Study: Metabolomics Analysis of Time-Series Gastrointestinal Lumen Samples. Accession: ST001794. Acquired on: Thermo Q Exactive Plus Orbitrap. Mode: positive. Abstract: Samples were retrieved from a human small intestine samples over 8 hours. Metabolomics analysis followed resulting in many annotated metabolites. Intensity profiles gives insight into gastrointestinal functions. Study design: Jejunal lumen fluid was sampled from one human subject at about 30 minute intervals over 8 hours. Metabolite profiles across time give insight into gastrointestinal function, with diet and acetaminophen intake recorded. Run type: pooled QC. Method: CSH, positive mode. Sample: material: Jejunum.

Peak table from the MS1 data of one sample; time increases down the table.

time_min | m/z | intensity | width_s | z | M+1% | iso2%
1.18 | 269.2487 | 3.7e5 | 4 | 1 | 16 | -
1.18 | 277.2173 | 2.8e5 | 4 | 1 | 19 | -
1.18 | 314.3065 | 2.5e5 | 3 | - | - | -
1.18 | 538.4597 | 2.2e5 | 4 | 1 | 50 | -
1.18 | 628.3492 | 1.8e5 | 3 | - | - | -
1.18 | 600.2834 | 1.7e5 | 4 | - | - | -
1.18 | 356.2895 | 1.6e5 | 3 | - | - | -
1.18 | 502.2948 | 1.5e5 | 2 | - | - | -
1.19 | 130.0829 | 1.0e6 | 3 | - | - | -
1.19 | 558.2978 | 7.9e5 | 3 | 1 | 23 | -
1.19 | 1061.6599 | 7.3e5 | 2 | 1 | 56 | 27
1.19 | 130.0861 | 6.9e5 | 3 | - | - | -
1.19 | 610.3123 | 6.7e5 | 3 | 1 | 31 | -
1.19 | 416.3386 | 6.1e5 | 6 | 1 | 29 | -
1.19 | 130.3337 | 3.0e5 | 3 | - | - | -
1.19 | 604.2943 | 2.9e5 | 4 | 1 | 35 | -
1.19 | 578.3962 | 2.0e5 | 2 | - | - | -
1.19 | 130.3368 | 1.9e5 | 3 | - | - | -
1.19 | 678.2996 | 1.8e5 | 4 | - | - | -
1.20 | 466.2947 | 8.4e5 | 4 | 1 | 25 | -
1.20 | 214.1095 | 1.7e5 | 9 | - | - | -
1.20 | 371.2808 | 1.7e5 | 5 | - | - | -
1.20 | 626.2781 | 1.6e5 | 4 | - | - | -
1.21 | 214.1450 | 3.8e5 | 4 | - | - | -
1.21 | 500.2769 | 1.6e5 | 3 | - | - | -
1.22 | 442.3544 | 2.2e5 | 4 | 1 | 32 | -
1.22 | 590.4294 | 1.6e5 | 3 | - | - | -
1.22 | 502.3759 | 3.4e5 | 5 | 1 | 30 | -
1.22 | 546.4024 | 2.5e5 | 4 | 1 | 33 | -
1.22 | 399.2523 | 2.1e5 | 3 | - | - | -
1.23 | 324.2183 | 1.0e6 | 4 | 1 | 16 | -
1.23 | 149.0240 | 9.7e5 | 4 | 1 | 12 | -
1.23 | 279.1603 | 8.4e5 | 4 | 1 | 14 | -
1.23 | 258.2803 | 5.4e5 | 4 | 1 | 16 | -
1.23 | 301.1422 | 4.0e5 | 3 | - | - | -
1.23 | 458.3498 | 2.9e5 | 4 | 1 | 30 | -
1.24 | 316.3223 | 2.5e5 | 3 | 1 | 32 | -
1.24 | 472.3443 | 1.8e5 | 4 | 1 | 37 | -
1.25 | 295.2281 | 5.5e5 | 8 | 1 | 21 | -
1.26 | 264.2545 | 9.2e5 | 3 | 1 | 14 | -
